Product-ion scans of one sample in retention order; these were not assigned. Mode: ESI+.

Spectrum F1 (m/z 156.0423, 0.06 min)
[70.9581,5%]
[72.9374,30%]
[73.9379,2%]
[74.0967,19%]
[88.9683,2%]
[90.9478,12%]
[102.9484,2%]
[108.9581,2%]
[111.9844,5%]
[113.9638,34%]
[114.9655,2%]
[115.9641,2%]
[130.0628,13%]
[131.9741,21%]
[132.9583,20%]
[142.9670,2%]
[150.9691,21%]
[156.0422,100%]

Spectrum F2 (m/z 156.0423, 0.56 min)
[70.9581,2%]
[72.9375,22%]
[74.0967,19%]
[88.9684,2%]
[90.9480,10%]
[101.9413,1%]
[102.9479,1%]
[108.9584,3%]
[111.9840,2%]
[112.0521,1%]
[113.9638,28%]
[115.9640,3%]
[130.0631,17%]
[131.9744,16%]
[132.9587,14%]
[147.0354,1%]
[150.9690,15%]
[156.0422,100%]

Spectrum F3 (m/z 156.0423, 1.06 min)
[53.9395,1%]
[70.9581,3%]
[72.9374,16%]
[74.0968,18%]
[88.9688,1%]
[90.9478,10%]
[111.9844,2%]
[113.9637,22%]
[115.9641,2%]
[118.9435,1%]
[129.9951,1%]
[130.0627,13%]
[131.9744,12%]
[132.9585,10%]
[150.9689,17%]
[156.0422,100%]

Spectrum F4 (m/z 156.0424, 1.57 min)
[53.9396,1%]
[70.9582,3%]
[72.9375,18%]
[74.0968,18%]
[90.9477,6%]
[102.1194,1%]
[111.9845,3%]
[113.9637,23%]
[115.9643,3%]
[130.0630,12%]
[131.9744,11%]
[132.9584,10%]
[150.9690,12%]
[156.0423,100%]

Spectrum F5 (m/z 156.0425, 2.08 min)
[72.9374,38%]
[74.0967,17%]
[90.9477,17%]
[113.9638,47%]
[115.9640,5%]
[130.0628,11%]
[131.9743,26%]
[132.9582,7%]
[150.9691,5%]
[156.0422,100%]

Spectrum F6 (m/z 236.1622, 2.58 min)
[90.9767,11%]
[142.9943,6%]
[149.0250,7%]
[156.0665,6%]
[184.1714,5%]
[198.8523,6%]
[213.0115,35%]
[236.1624,100%]

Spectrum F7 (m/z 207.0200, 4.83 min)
[115.9642,100%]
[116.9723,11%]
[133.9748,37%]
[184.0024,10%]

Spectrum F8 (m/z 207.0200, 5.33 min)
[115.9642,100%]
[116.9724,5%]
[133.9747,28%]
[165.9915,4%]
[184.0018,11%]

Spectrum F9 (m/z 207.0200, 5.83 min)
[115.9642,100%]
[116.9719,7%]
[133.9748,37%]
[184.0020,12%]

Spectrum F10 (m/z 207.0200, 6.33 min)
[115.9642,100%]
[116.0532,4%]
[116.9723,7%]
[133.9747,40%]
[184.0007,13%]

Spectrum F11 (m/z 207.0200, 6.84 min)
[115.9642,100%]
[133.9746,31%]
[184.0021,11%]

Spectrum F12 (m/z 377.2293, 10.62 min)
[57.0704,100%]
[57.2177,4%]
[58.7542,4%]
[78.3173,4%]
[87.4609,5%]
[95.5015,4%]
[100.0757,10%]
[141.3366,4%]
[156.1388,57%]
[174.5720,5%]

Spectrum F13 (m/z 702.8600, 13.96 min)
[90.9767,47%]
[136.1332,5%]
[158.9645,62%]
[226.9517,100%]
[314.2347,6%]
[362.9294,6%]
[492.4340,6%]
[503.3497,7%]
[566.5669,6%]
[634.1104,6%]

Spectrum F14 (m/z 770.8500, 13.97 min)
[90.9767,45%]
[123.0081,4%]
[158.9640,39%]
[216.9202,5%]
[226.9518,100%]
[272.9630,6%]
[362.9276,8%]
[546.7654,6%]
[669.6345,5%]

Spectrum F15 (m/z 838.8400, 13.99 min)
[90.9767,45%]
[125.8408,5%]
[158.9643,49%]
[182.9069,6%]
[226.9516,100%]
[362.9263,9%]
[430.9133,7%]
[716.7554,6%]
[732.8748,6%]
[738.3297,7%]

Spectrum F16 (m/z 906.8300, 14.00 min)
[85.9900,5%]
[90.9765,54%]
[101.0556,6%]
[107.8604,6%]
[125.0887,6%]
[129.1048,6%]
[158.9638,62%]
[226.9517,100%]
[282.9659,8%]
[362.9261,15%]
[399.4435,7%]
[430.9149,11%]
[473.8074,7%]
[849.9073,8%]

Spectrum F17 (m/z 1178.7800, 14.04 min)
[90.9769,33%]
[158.9641,40%]
[199.8978,7%]
[226.9518,100%]
[247.7642,8%]
[251.8468,9%]
[362.9293,8%]
[390.3706,7%]
[772.2578,8%]
[875.9250,11%]

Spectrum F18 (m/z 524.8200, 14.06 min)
[62.9428,7%]
[112.0986,7%]
[184.8889,100%]
[234.7648,8%]
[238.8879,7%]
[252.8772,63%]
[260.7437,9%]
[266.2573,8%]
[320.8643,32%]
[515.9280,8%]

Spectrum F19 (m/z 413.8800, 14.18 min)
[52.0265,5%]
[55.0404,4%]
[62.8857,6%]
[64.9778,48%]
[86.0564,5%]
[90.9767,100%]
[158.9638,27%]
[306.1916,6%]
[392.2518,8%]
[397.3323,6%]

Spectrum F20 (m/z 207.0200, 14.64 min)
[115.9641,100%]
[116.9720,7%]
[133.9747,36%]
[165.9911,6%]
[184.0016,10%]

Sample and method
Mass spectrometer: Q Exactive
Method: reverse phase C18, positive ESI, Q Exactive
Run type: blank
Dataset: ABX 3D Mouse Plates 1-16
